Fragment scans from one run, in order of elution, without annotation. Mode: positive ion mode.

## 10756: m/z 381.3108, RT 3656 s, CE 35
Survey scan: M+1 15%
|Peak m/z|Relative intensity|
|---:|---:|
|346.176|4|
|363.319|100|

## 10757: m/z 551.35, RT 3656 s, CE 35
|Peak m/z|Relative intensity|
|---:|---:|
|183.989|13|
|208.257|3|
|306.319|3|
|319.024|6|
|371.304|4|
|421.400|3|
|453.125|2|
|463.081|3|
|473.330|5|
|509.797|3|
|514.555|4|
|532.461|100|
|533.456|65|

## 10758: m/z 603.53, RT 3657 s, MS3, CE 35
|Peak m/z|Relative intensity|
|---:|---:|
|227.165|13|
|247.377|15|
|249.535|19|
|263.342|30|
|265.387|100|
|267.488|44|
|319.247|76|
|325.380|27|
|341.523|29|
|356.949|13|
|421.165|12|
|547.496|26|

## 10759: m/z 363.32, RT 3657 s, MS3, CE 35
|Peak m/z|Relative intensity|
|---:|---:|
|246.451|5|
|257.223|21|
|274.378|6|
|275.382|3|
|276.389|6|
|292.266|20|
|317.441|24|
|318.410|8|
|328.340|32|
|345.356|42|
|346.391|100|

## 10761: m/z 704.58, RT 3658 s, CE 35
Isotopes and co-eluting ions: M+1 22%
|Peak m/z|Relative intensity|
|---:|---:|
|563.750|14|
|601.208|8|
|617.478|41|
|628.441|26|
|658.488|100|
|664.683|30|
|669.196|19|
|685.494|90|
|686.690|46|

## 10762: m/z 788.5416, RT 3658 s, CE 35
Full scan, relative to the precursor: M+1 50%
|Peak m/z|Relative intensity|
|---:|---:|
|603.492|100|
|728.444|3|
|744.112|2|
|769.487|2|

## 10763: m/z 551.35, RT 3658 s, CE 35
|Peak m/z|Relative intensity|
|---:|---:|
|184.104|9|
|342.203|3|
|434.839|2|
|492.499|2|
|515.210|4|
|532.417|100|
|533.444|49|

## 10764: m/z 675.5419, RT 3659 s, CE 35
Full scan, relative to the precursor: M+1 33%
|Peak m/z|Relative intensity|
|---:|---:|
|423.273|37|
|501.109|17|
|567.368|18|
|580.336|14|
|583.200|40|
|616.314|35|
|628.021|40|
|633.320|39|
|639.333|18|
|644.030|51|
|657.283|59|
|657.893|100|

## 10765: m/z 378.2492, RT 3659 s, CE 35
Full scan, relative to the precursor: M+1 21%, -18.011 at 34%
|Peak m/z|Relative intensity|
|---:|---:|
|109.048|4|
|113.015|5|
|128.132|5|
|133.144|3|
|144.853|6|
|156.904|3|
|164.996|3|
|166.121|3|
|167.061|5|
|170.904|7|
|177.220|3|
|184.123|3|
|191.210|5|
|227.156|10|
|251.131|3|
|280.307|6|
|293.270|4|
|307.129|5|
|311.145|4|
|315.090|5|
|328.824|6|
|337.112|3|
|342.321|10|
|343.268|12|
|347.214|6|
|359.249|3|
|360.220|100|
|361.184|15|

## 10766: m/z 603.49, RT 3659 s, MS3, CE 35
|Peak m/z|Relative intensity|
|---:|---:|
|175.076|59|
|185.128|50|
|234.701|90|
|263.190|100|
|265.298|73|
|317.435|16|
|463.378|16|
|493.170|18|
|547.595|20|

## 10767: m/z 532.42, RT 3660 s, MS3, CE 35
|Peak m/z|Relative intensity|
|---:|---:|
|173.011|2|
|180.918|3|
|184.078|3|
|293.440|3|
|307.156|4|
|466.519|2|
|473.369|100|
|496.348|4|
|517.867|6|

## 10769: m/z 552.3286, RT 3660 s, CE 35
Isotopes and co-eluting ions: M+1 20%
|Peak m/z|Relative intensity|
|---:|---:|
|184.125|19|
|185.112|5|
|351.307|4|
|394.325|10|
|412.290|85|
|421.221|3|
|434.393|18|
|452.413|54|
|489.096|5|
|516.441|18|
|532.420|4|
|533.581|62|
|534.510|100|
|535.207|4|

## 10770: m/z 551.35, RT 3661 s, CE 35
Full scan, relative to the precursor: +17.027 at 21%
|Peak m/z|Relative intensity|
|---:|---:|
|376.792|4|
|412.654|9|
|434.709|10|
|438.002|10|
|466.354|6|
|497.554|6|
|532.414|100|
|533.398|12|

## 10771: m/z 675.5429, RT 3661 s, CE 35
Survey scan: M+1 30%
|Peak m/z|Relative intensity|
|---:|---:|
|254.921|25|
|393.423|36|
|423.340|81|
|586.100|29|
|614.444|42|
|619.143|25|
|621.251|30|
|657.311|100|

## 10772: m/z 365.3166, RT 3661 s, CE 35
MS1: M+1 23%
|Peak m/z|Relative intensity|
|---:|---:|
|305.252|3|
|347.308|100|
|348.327|6|

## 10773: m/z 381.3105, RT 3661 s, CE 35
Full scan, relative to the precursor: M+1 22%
|Peak m/z|Relative intensity|
|---:|---:|
|250.055|4|
|258.288|3|
|279.876|4|
|311.004|3|
|329.323|3|
|364.358|100|

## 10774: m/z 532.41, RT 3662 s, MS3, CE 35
|Peak m/z|Relative intensity|
|---:|---:|
|159.047|23|
|162.711|9|
|319.409|30|
|473.177|100|
|474.307|25|
|514.749|30|

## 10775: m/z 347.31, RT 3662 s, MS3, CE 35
|Peak m/z|Relative intensity|
|---:|---:|
|152.116|4|
|169.097|3|
|203.170|7|
|234.115|3|
|241.331|4|
|248.115|3|
|259.165|16|
|276.352|5|
|279.348|2|
|302.368|3|
|305.156|6|
|329.155|3|
|330.357|100|

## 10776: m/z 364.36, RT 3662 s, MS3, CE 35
|Peak m/z|Relative intensity|
|---:|---:|
|143.167|3|
|160.241|2|
|196.200|2|
|197.178|3|
|248.334|3|
|258.190|10|
|259.416|3|
|265.341|2|
|274.236|2|
|277.262|4|
|287.411|2|
|292.836|6|
|293.455|4|
|318.337|34|
|319.446|6|
|329.507|4|
|346.327|50|
|347.356|100|

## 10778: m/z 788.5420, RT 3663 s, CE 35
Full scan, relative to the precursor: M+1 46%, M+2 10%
|Peak m/z|Relative intensity|
|---:|---:|
|603.684|10|
|604.395|100|
|605.131|6|
|618.229|17|
|685.418|29|

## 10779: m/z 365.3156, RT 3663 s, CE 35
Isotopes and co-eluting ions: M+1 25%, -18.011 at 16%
|Peak m/z|Relative intensity|
|---:|---:|
|214.031|2|
|291.275|3|
|347.296|100|

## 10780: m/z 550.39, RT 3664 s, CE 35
|Peak m/z|Relative intensity|
|---:|---:|
|184.096|10|
|465.258|4|
|492.047|2|
|514.371|3|
|532.408|100|
|539.058|3|
|541.200|3|

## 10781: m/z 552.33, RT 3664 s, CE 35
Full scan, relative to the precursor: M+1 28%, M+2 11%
|Peak m/z|Relative intensity|
|---:|---:|
|184.044|27|
|185.011|5|
|280.302|2|
|394.380|10|
|402.803|5|
|412.304|76|
|434.242|5|
|437.052|6|
|452.376|74|
|464.352|3|
|493.269|2|
|513.998|4|
|516.242|19|
|523.226|2|
|533.440|78|
|534.313|100|
|535.323|4|

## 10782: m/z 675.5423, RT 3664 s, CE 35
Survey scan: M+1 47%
|Peak m/z|Relative intensity|
|---:|---:|
|387.016|100|
|579.148|58|
|670.835|45|

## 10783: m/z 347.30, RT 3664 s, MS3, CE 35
|Peak m/z|Relative intensity|
|---:|---:|
|107.006|4|
|175.137|4|
|258.961|4|
|259.589|6|
|291.104|2|
|319.495|3|
|330.330|100|

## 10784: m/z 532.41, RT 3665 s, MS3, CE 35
|Peak m/z|Relative intensity|
|---:|---:|
|224.067|4|
|272.058|11|
|349.439|16|
|469.868|3|
|473.376|100|

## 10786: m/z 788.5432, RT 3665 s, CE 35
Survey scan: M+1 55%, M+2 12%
|Peak m/z|Relative intensity|
|---:|---:|
|384.356|3|
|602.936|6|
|603.863|38|
|604.686|100|
|712.384|4|
|722.376|5|
|753.206|4|
|757.012|32|

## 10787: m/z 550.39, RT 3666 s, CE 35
|Peak m/z|Relative intensity|
|---:|---:|
|184.059|14|
|501.195|2|
|503.768|7|
|513.711|4|
|514.528|4|
|532.402|100|
|533.463|2|

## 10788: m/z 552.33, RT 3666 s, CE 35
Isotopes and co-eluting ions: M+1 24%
|Peak m/z|Relative intensity|
|---:|---:|
|183.817|16|
|184.855|4|
|251.990|2|
|258.301|4|
|412.386|93|
|415.442|5|
|426.375|2|
|434.131|3|
|452.434|88|
|505.589|4|
|516.436|4|
|525.461|17|
|533.590|42|
|534.504|100|
|543.268|16|

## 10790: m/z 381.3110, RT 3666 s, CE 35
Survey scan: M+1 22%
|Peak m/z|Relative intensity|
|---:|---:|
|142.890|17|
|149.039|9|
|155.013|11|
|182.096|16|
|198.068|39|
|265.767|7|
|277.329|13|
|282.172|24|
|283.223|12|
|292.808|27|
|319.179|10|
|321.946|7|
|336.261|35|
|345.330|22|
|346.286|75|
|347.314|100|
|347.993|28|
|351.168|14|
|365.264|38|
|366.417|37|

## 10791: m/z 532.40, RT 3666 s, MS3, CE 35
|Peak m/z|Relative intensity|
|---:|---:|
|406.363|5|
|473.131|100|

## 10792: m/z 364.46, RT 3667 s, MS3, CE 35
|Peak m/z|Relative intensity|
|---:|---:|
|115.190|3|
|119.027|3|
|126.183|2|
|131.119|6|
|138.202|4|
|153.840|4|
|158.979|3|
|202.109|3|
|208.937|3|
|225.086|4|
|247.257|8|
|249.467|3|
|258.356|14|
|265.105|5|
|275.482|10|
|277.167|2|
|293.268|3|
|305.182|11|
|318.166|22|
|319.606|10|
|328.623|3|
|329.442|22|
|336.335|6|
|346.420|54|
|347.297|100|

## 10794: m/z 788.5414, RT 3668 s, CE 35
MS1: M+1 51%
|Peak m/z|Relative intensity|
|---:|---:|
|472.760|10|
|490.255|22|
|603.705|45|
|604.514|100|
|614.112|4|
|759.903|6|

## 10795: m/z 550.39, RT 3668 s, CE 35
|Peak m/z|Relative intensity|
|---:|---:|
|184.177|24|
|239.917|4|
|337.209|6|
|388.390|29|
|496.150|3|
|504.728|16|
|531.651|15|
|532.449|100|

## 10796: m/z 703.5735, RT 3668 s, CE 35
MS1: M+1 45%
|Peak m/z|Relative intensity|
|---:|---:|
|417.302|50|
|419.361|28|
|525.439|10|
|538.454|29|
|585.334|24|
|636.655|32|
|660.911|18|
|663.753|21|
|685.537|24|
|687.572|100|

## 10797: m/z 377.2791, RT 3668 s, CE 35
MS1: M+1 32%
|Peak m/z|Relative intensity|
|---:|---:|
|271.177|3|
|341.326|2|
|359.366|100|
|360.345|5|
|368.114|6|

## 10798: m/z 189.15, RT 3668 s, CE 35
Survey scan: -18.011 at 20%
|Peak m/z|Relative intensity|
|---:|---:|
|59.076|10|
|80.913|9|
|119.138|7|
|142.997|13|
|153.146|10|
|161.126|4|
|170.969|100|
|171.999|3|

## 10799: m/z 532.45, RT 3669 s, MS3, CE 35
|Peak m/z|Relative intensity|
|---:|---:|
|392.398|19|
|473.435|100|
|514.616|22|

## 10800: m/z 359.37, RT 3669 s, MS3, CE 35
|Peak m/z|Relative intensity|
|---:|---:|
|122.366|3|
|125.132|2|
|142.102|8|
|166.977|3|
|170.981|5|
|180.017|3|
|207.267|2|
|211.108|27|
|222.506|3|
|225.163|13|
|227.294|3|
|229.338|3|
|253.253|31|
|257.011|3|
|258.184|4|
|297.208|6|
|306.391|6|
|314.195|6|
|324.345|26|
|330.101|14|
|341.289|100|
|342.249|60|

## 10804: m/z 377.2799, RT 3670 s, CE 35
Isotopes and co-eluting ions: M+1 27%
|Peak m/z|Relative intensity|
|---:|---:|
|122.883|2|
|227.226|4|
|233.073|3|
|288.297|3|
|304.101|2|
|341.398|13|
|346.052|3|
|359.256|100|

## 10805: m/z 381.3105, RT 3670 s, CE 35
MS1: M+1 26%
|Peak m/z|Relative intensity|
|---:|---:|
|194.988|3|
|347.994|4|
|365.330|100|
|366.354|16|

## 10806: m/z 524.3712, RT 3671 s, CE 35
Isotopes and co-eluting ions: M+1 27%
|Peak m/z|Relative intensity|
|---:|---:|
|184.208|4|
|405.976|5|
|419.455|5|
|462.068|4|
|480.406|3|
|487.869|5|
|506.485|100|
|510.692|3|

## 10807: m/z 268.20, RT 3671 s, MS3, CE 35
|Peak m/z|Relative intensity|
|---:|---:|
|212.136|100|
|252.203|9|

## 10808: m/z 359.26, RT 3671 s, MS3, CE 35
|Peak m/z|Relative intensity|
|---:|---:|
|125.011|3|
|159.179|3|
|176.278|3|
|211.039|8|
|222.273|4|
|225.098|12|
|246.309|2|
|253.193|19|
|257.082|3|
|279.452|4|
|324.296|14|
|330.312|3|
|341.371|100|
|342.290|52|

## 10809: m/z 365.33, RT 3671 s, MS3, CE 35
|Peak m/z|Relative intensity|
|---:|---:|
|168.251|3|
|179.063|7|
|231.255|4|
|259.268|19|
|276.108|3|
|277.494|3|
|320.320|2|
|329.370|7|
|330.417|16|
|347.526|42|
|348.379|100|

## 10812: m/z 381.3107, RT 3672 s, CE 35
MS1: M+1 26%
|Peak m/z|Relative intensity|
|---:|---:|
|267.178|3|
|348.414|7|
|364.659|16|
|365.380|100|
|366.448|29|

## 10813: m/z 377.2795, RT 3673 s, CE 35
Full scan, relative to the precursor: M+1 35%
|Peak m/z|Relative intensity|
|---:|---:|
|131.993|2|
|331.231|2|
|341.331|7|
|346.065|2|
|359.241|100|

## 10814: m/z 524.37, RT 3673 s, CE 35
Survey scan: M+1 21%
|Peak m/z|Relative intensity|
|---:|---:|
|183.943|14|
|245.973|4|
|339.091|15|
|346.160|4|
|361.131|16|
|465.389|4|
|466.065|4|
|506.535|100|
|515.165|13|
|516.173|4|

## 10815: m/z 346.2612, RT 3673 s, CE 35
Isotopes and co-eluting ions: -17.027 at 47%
|Peak m/z|Relative intensity|
|---:|---:|
|155.134|16|
|172.904|100|
|191.219|6|
|209.250|13|
|212.901|45|
|250.232|4|
|303.335|19|
|313.027|72|
|315.101|5|
|317.128|7|
|331.376|57|

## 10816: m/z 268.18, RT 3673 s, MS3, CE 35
|Peak m/z|Relative intensity|
|---:|---:|
|212.046|100|
|252.268|4|

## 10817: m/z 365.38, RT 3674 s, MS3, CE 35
|Peak m/z|Relative intensity|
|---:|---:|
|109.081|7|
|127.015|3|
|147.228|2|
|157.124|7|
|234.126|3|
|249.627|7|
|259.256|8|
|319.420|12|
|320.459|10|
|330.388|27|
|347.194|8|
|348.427|100|

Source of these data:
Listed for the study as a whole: food metagenome, blank sample
Mass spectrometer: LTQ-FT (Thermo Fisher Scientific)
Sample: organism: food metagenome; food: Bread
Dataset: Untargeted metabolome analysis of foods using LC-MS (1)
